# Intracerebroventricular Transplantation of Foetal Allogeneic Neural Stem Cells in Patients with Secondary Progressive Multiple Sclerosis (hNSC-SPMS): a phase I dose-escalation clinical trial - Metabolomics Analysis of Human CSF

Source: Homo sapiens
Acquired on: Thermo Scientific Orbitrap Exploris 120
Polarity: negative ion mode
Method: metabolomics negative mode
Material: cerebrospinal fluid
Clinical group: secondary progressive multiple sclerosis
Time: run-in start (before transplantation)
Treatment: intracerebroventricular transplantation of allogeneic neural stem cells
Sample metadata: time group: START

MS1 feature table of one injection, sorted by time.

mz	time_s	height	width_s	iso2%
227.7936	121	1.1e5	9	-
482.2547	121	9.8e4	6	-
343.2125	122	1.4e6	1	-
335.1174	122	3.4e5	1	-
152.0353	122	3.4e5	2	-
708.3487	122	2.6e5	1	-
169.0870	122	2.1e5	2	-
867.5950	122	1.5e5	9	-
291.1600	122	1.5e5	1	-
211.1339	122	1.4e5	3	-
407.1873	122	1.4e5	2	-
358.9931	122	1.3e5	2	-
371.0839	122	8.2e4	11	-
709.3519	122	6.9e4	1	-
449.0432	122	6.1e4	3	-
207.1058	122	1.4e6	2	-
300.0257	122	5.2e5	3	-
237.0440	122	3.1e5	2	-
277.1296	122	2.2e5	1	-
821.6091	122	9.6e4	8	-
524.2995	122	7.9e4	2	-
337.2056	122	6.5e5	1	-
302.0591	122	4.6e5	1	-
167.0201	122	2.8e5	1	-
285.1707	122	2.4e5	2	-
269.0338	122	1.9e5	1	-
284.2676	122	1.6e5	13	-
435.2518	122	1.0e5	1	-
118.0159	122	7.8e4	1	-
267.1603	122	7.2e4	4	-
134.8648	122	5.7e5	9	-
270.2075	122	5.3e5	1	-
427.0324	122	3.2e5	2	-
391.0558	122	1.6e5	2	-
433.0120	122	1.6e5	5	-
390.2946	122	1.4e5	12	-
870.6220	122	1.3e5	9	-
826.5969	122	1.2e5	8	-
847.6236	122	1.1e5	4	-
165.0557	122	7.4e4	6	-
778.5601	123	8.3e5	15	-
374.0440	123	7.8e5	2	-
804.5766	123	6.6e5	11	-
375.0419	123	5.8e5	2	-
277.1445	123	4.8e5	1	-
826.5605	123	4.0e5	11	-
389.2738	123	2.0e5	5	-
175.0765	123	1.9e5	3	-
429.0293	123	1.8e5	2	-
742.5392	123	1.3e5	10	-
455.2672	123	7.6e4	4	-
833.6092	123	7.0e4	6	-
308.1979	123	6.3e4	3	-
287.2228	123	6.2e4	4	-
134.8947	123	6.8e5	7	-
381.2317	123	5.1e5	1	-
417.2106	123	3.5e5	1	-
353.2154	123	1.2e5	2	-
821.5665	123	9.2e4	5	-
789.5478	123	9.0e4	3	-
471.2605	123	7.0e4	2	-
470.2613	123	6.8e4	2	-
850.4903	123	6.6e4	7	-
163.0765	123	1.0e6	1	-
223.7983	123	8.1e5	11	-
221.8005	123	7.3e5	8	-
429.1802	123	4.7e5	9	-
831.5953	123	4.4e5	10	-
225.7958	123	4.0e5	8	-
316.0745	123	3.8e5	1	-
283.0494	123	1.8e5	1	-
367.2618	123	1.8e5	7	-
854.5915	123	1.6e5	9	-
451.2915	123	1.3e5	5	-
191.0714	123	1.2e5	4	-
403.2521	123	1.1e5	6	-
276.1176	123	1.0e5	2	-
265.0934	123	9.0e4	1	-
115.0037	123	6.5e4	9	-
132.8679	124	1.1e6	8	-
215.1653	124	7.3e5	1	-
357.0139	124	6.6e5	3	-
357.1226	124	4.6e5	9	-
227.1653	124	3.9e5	2	-
468.2899	124	3.7e5	7	-
443.1958	124	3.0e5	6	-
311.1173	124	2.4e5	8	-
317.0727	124	2.4e5	2	-
335.1352	124	2.3e5	1	-
261.0984	124	2.3e5	2	-
227.0220	124	1.5e5	2	-
793.5355	124	1.5e5	7	36
768.5317	124	1.4e5	8	-
358.0128	124	1.4e5	2	-
136.9669	124	1.1e5	6	-
795.5514	124	8.3e4	7	-
408.2686	124	7.9e4	5	-
393.1046	124	7.8e4	2	-
812.5813	124	7.7e4	8	-
856.6058	124	7.3e4	8	-
418.3438	124	7.2e4	2	-
489.1469	124	7.0e4	2	-
105.9549	124	6.1e4	3	-
180.9568	124	3.5e5	7	-
147.9465	124	3.0e5	9	-
469.2830	124	1.9e5	2	-
241.0026	124	1.3e5	2	-
285.2072	124	1.2e5	5	-
855.6592	124	8.5e4	8	-
361.0105	124	7.8e4	2	-
122.9513	124	7.8e4	5	-
353.0313	124	9.3e5	1	13
631.1230	124	6.3e5	1	-
291.0159	124	5.0e5	1	-
305.0314	124	3.5e5	1	-
352.0333	124	3.5e5	1	-
177.0557	124	3.1e5	2	-
329.2334	124	1.6e5	1	-
669.1750	124	1.2e5	5	-
319.0516	124	1.1e5	2	-
467.2321	124	9.9e4	6	-
401.3021	124	7.7e5	1	-
301.0410	124	5.9e5	2	-
841.5794	124	4.7e5	10	-
387.2865	124	3.3e5	1	-
846.6164	124	2.7e5	10	-
247.8429	124	2.4e5	4	-
211.1272	124	2.4e5	4	-
289.0733	124	2.3e5	1	-
149.9447	124	1.6e5	3	-
269.8894	124	1.3e5	4	-
371.0660	124	1.3e5	3	-
869.6750	124	1.2e5	4	-
780.5669	124	1.2e5	10	-
241.1810	124	1.1e5	3	-
191.1077	124	1.1e5	2	-
167.1077	124	1.1e5	3	-
103.0037	124	1.0e5	6	-
418.3256	124	1.0e5	4	-
417.2679	124	9.8e4	5	-
155.8742	124	9.3e4	5	-
503.1627	124	8.8e4	5	-
743.5419	124	8.8e4	5	-
445.2388	124	8.7e4	8	-
716.5236	124	8.4e4	8	-
261.9846	124	7.8e4	5	-
138.8601	124	7.4e4	3	-
237.1496	125	1.2e6	2	-
275.1141	125	1.1e6	2	-
305.0672	125	7.6e5	1	-
229.1809	125	5.6e5	1	-
237.0441	125	4.5e5	1	-
383.1747	125	3.6e5	8	-
136.8633	125	3.2e5	5	-
792.5322	125	2.7e5	8	-
473.4030	125	2.1e5	2	-
125.8990	125	1.9e5	9	-
832.6018	125	1.5e5	10	-
788.5447	125	1.5e5	8	-
463.1128	125	1.5e5	11	-
820.5632	125	1.3e5	9	-
339.1813	125	1.2e5	2	-
794.5281	125	1.2e5	3	-
305.1759	125	1.1e5	2	-
853.5793	125	1.1e5	8	-
276.1134	125	1.0e5	2	-
898.5788	125	9.1e4	10	-
83.0251	125	8.6e4	2	-
189.0921	125	3.7e5	2	-
256.0542	125	2.4e5	1	-
343.0524	125	2.4e5	1	-
743.1394	125	2.2e5	4	-
177.0921	125	2.0e5	2	-
182.9549	125	1.6e5	6	-
283.1916	125	1.5e5	3	-
381.1954	125	1.5e5	2	-
412.1723	125	1.1e5	3	-
363.1849	125	1.1e5	2	-
271.8877	125	1.1e5	5	-
249.8407	125	1.0e5	5	-
656.1598	125	9.9e4	6	-
325.1657	125	9.3e4	2	-
521.3871	125	8.2e4	2	-
876.5046	125	7.7e4	2	-
281.1759	125	7.6e4	2	-
420.1527	125	7.6e4	2	-
138.9651	125	6.8e4	5	-
187.8395	125	6.5e4	2	-
670.1754	125	6.5e4	6	-
359.1196	125	6.4e4	2	-
213.1496	125	1.0e6	2	-
301.0057	125	8.1e5	2	-
271.1915	125	4.2e5	2	-
868.6075	125	2.6e5	9	-
366.1635	125	2.5e5	5	-
391.2890	125	1.9e5	6	-
302.0053	125	1.6e5	1	-
874.4907	125	1.6e5	2	-
533.3518	125	1.2e5	3	-
730.1424	125	1.2e5	4	-
153.8686	125	9.5e4	5	-
87.0452	125	8.3e4	4	-
113.0244	125	7.3e4	2	-
818.5513	125	7.0e4	1	-
362.0620	125	4.4e5	1	-
306.1968	125	3.7e5	4	-
293.1759	125	3.6e5	1	-
489.2777	125	3.6e5	2	-
375.0787	125	3.1e5	1	-
363.0602	125	3.0e5	1	-
357.2283	125	2.9e5	2	-
245.8450	125	2.7e5	4	-
367.1609	125	2.7e5	6	-
65.0145	125	2.1e5	2	-
454.2744	125	2.1e5	7	-
253.2173	125	1.8e5	9	-
156.9123	125	1.7e5	5	-
421.0299	125	1.7e5	1	-
353.2067	125	1.7e5	4	-
216.8538	125	1.5e5	5	-
219.1026	125	1.1e5	2	-
112.0517	125	1.0e5	10	-
251.1653	125	9.2e4	1	-
171.1391	125	8.5e4	18	-
146.0347	125	7.9e4	2	-
219.0878	125	7.2e4	2	-
373.2416	125	6.6e4	2	-
209.1183	125	6.6e4	5	-
307.1944	126	3.7e5	6	-
417.3405	126	3.7e5	5	-
407.2655	126	3.4e5	8	-
866.5917	126	2.8e5	8	-
205.0870	126	1.8e5	1	-
403.3064	126	1.6e5	5	-
324.2182	126	1.5e5	2	-
112.9880	126	1.5e5	4	-
405.3042	126	1.4e5	2	-
426.1866	126	1.4e5	3	-
894.1562	126	1.1e5	2	-
581.1405	126	9.6e4	4	-
750.5445	126	9.5e4	9	-
370.2599	126	7.9e4	1	-
444.1987	126	7.5e4	2	-
327.2179	126	6.4e4	4	-
411.1696	126	7.8e5	7	-
306.2012	126	7.4e5	5	-
157.1234	126	5.1e5	1	-
534.4094	126	4.6e5	3	-
595.1019	126	4.5e5	2	29
520.3938	126	4.1e5	4	-
352.2017	126	3.7e5	6	-
804.1974	126	3.5e5	6	41
392.3095	126	3.4e5	3	-
449.2946	126	3.2e5	2	-
417.3222	126	3.1e5	15	-
166.0510	126	3.0e5	2	-
715.1261	126	2.9e5	4	55
403.3249	126	2.5e5	1	-
729.1419	126	2.2e5	2	-
669.1206	126	2.1e5	3	40
411.2390	126	1.8e5	1	-
744.1400	126	1.8e5	1	-
473.3852	126	1.7e5	2	-
179.0714	126	1.5e5	1	-
281.2486	126	1.5e5	9	-
357.2467	126	1.4e5	5	-
155.1077	126	1.4e5	2	-
315.2178	126	1.4e5	2	-
93.0206	126	1.3e5	10	-
419.2835	126	1.3e5	4	-
98.9068	126	1.2e5	7	-
430.1820	126	1.1e5	8	-
359.2624	126	1.1e5	4	-
579.3573	126	1.0e5	2	-
509.2611	126	9.9e4	2	-
421.2628	126	8.2e4	5	-
875.4937	126	8.1e4	6	-
811.5324	126	6.4e4	8	-
672.0999	126	2.4e5	2	-
378.0563	126	2.2e5	1	-
405.2677	126	1.4e5	6	-
465.3076	126	1.4e5	2	-
68.9957	126	1.2e5	2	-
446.1703	126	1.2e5	13	-
315.0215	126	1.1e5	1	-
568.3622	126	7.9e4	2	-
206.9956	127	6.8e5	2	-
546.2648	127	5.7e5	2	-
383.1570	127	5.2e5	2	-
845.6104	128	1.2e6	4	-
545.2647	128	8.0e5	2	-
803.1969	128	7.4e5	4	-
125.8999	128	3.9e5	3	-
375.0786	128	1.0e6	1	-
359.0475	128	8.7e5	1	-
345.0319	128	5.0e5	1	-
371.1381	128	4.7e5	6	-
429.1801	128	7.7e5	2	-
803.5638	128	6.2e5	3	-
792.5317	128	2.9e5	6	-
433.0121	128	2.7e5	1	-
419.2835	128	2.0e5	1	-
263.0597	129	9.1e5	1	-
195.1390	129	5.8e5	1	-
377.2988	129	5.4e5	2	-
826.5606	129	3.6e5	2	-
101.0244	129	3.1e5	7	-
805.1956	129	2.8e5	3	-
180.9568	129	2.2e5	3	-
329.2882	129	1.7e5	1	-
503.0307	129	8.9e5	1	-
842.5916	129	5.3e5	7	-
804.5754	129	5.2e5	6	-
378.2938	129	2.3e5	1	-
413.1664	129	1.7e5	2	-
149.9447	129	1.6e5	2	-
103.0037	129	1.3e5	1	-
841.5790	129	3.9e5	3	-
421.0300	129	3.3e5	1	-
203.1078	129	3.0e5	2	-
779.5636	129	2.9e5	4	-
313.2022	129	2.3e5	2	-
761.5819	129	2.0e5	2	-
829.5788	129	1.5e5	2	-
169.1234	129	1.1e6	2	-
371.2439	129	7.8e5	1	-
443.1958	129	3.5e5	7	-
302.0226	129	3.3e5	2	-
147.9465	129	2.2e5	4	-
404.2921	130	1.5e5	2	-
303.0745	130	1.4e6	1	-
275.0363	130	9.0e5	1	-
449.0975	130	7.6e5	1	-
168.0196	130	5.9e5	1	-
195.0150	130	5.6e5	1	-
289.0588	130	4.2e5	1	-
277.0333	130	3.1e5	1	-
311.1172	130	3.0e5	5	-
411.0013	130	2.5e5	3	-
469.2830	130	2.1e5	6	-
768.5319	130	2.0e5	3	-
357.2466	130	1.9e5	6	-
599.0970	130	1.5e5	4	-
742.5374	130	1.5e5	2	-
118.9327	130	1.4e5	2	-
179.0562	130	1.4e5	5	-
870.6227	130	1.2e5	3	-
412.9982	130	1.0e5	2	-
461.1160	130	6.3e5	9	-
207.1391	130	6.2e5	2	-
301.0056	130	3.9e5	2	-
843.5948	130	3.2e5	5	-
533.3518	130	2.7e5	6	-
125.9003	130	2.7e5	7	-
799.1244	130	2.2e5	2	-
797.1258	130	2.2e5	2	-
667.1412	130	1.9e5	4	-
427.1821	130	1.7e5	7	-
687.1497	130	1.6e5	4	-
73.0295	130	1.1e5	4	-
239.1290	131	5.5e5	1	-
195.1390	131	4.6e5	2	-
828.5755	131	3.2e5	3	-
387.0971	131	2.7e5	4	-
171.1027	131	1.9e5	7	-
721.1285	131	1.1e5	4	-
463.3282	131	9.0e5	1	-
253.0753	131	8.1e5	1	-
419.1514	131	7.4e5	2	-
407.2654	131	5.8e5	9	-
136.8631	131	2.3e5	5	-
446.1704	131	1.6e5	4	-
132.9002	131	1.6e5	2	-
675.0961	131	1.5e5	4	-
820.6007	131	1.5e5	5	-
426.3586	131	1.2e5	2	-
384.1759	131	1.1e5	5	-
451.1708	131	1.0e6	1	-
136.8917	131	1.0e6	5	-
375.0598	131	8.7e5	1	-
685.1516	131	4.1e5	4	-
421.1483	131	2.7e5	2	-
135.8948	131	2.7e5	5	-
451.0404	131	2.5e5	3	-
470.2612	131	2.3e5	1	-
239.1268	131	1.8e5	2	-
474.3882	131	1.5e5	4	-
357.0680	131	3.6e5	1	-
343.0525	131	3.1e5	1	-
505.0517	131	2.7e5	2	-
452.0723	131	2.1e5	2	-
150.9889	131	1.7e5	2	-
810.5287	131	9.7e4	5	-
795.5506	131	9.3e4	4	-
449.0434	132	1.4e6	2	-
581.0496	132	1.1e6	1	-
335.0033	132	6.4e5	1	-
587.2208	132	5.4e5	1	-
362.0434	132	5.2e5	1	-
743.1391	132	4.2e5	5	55
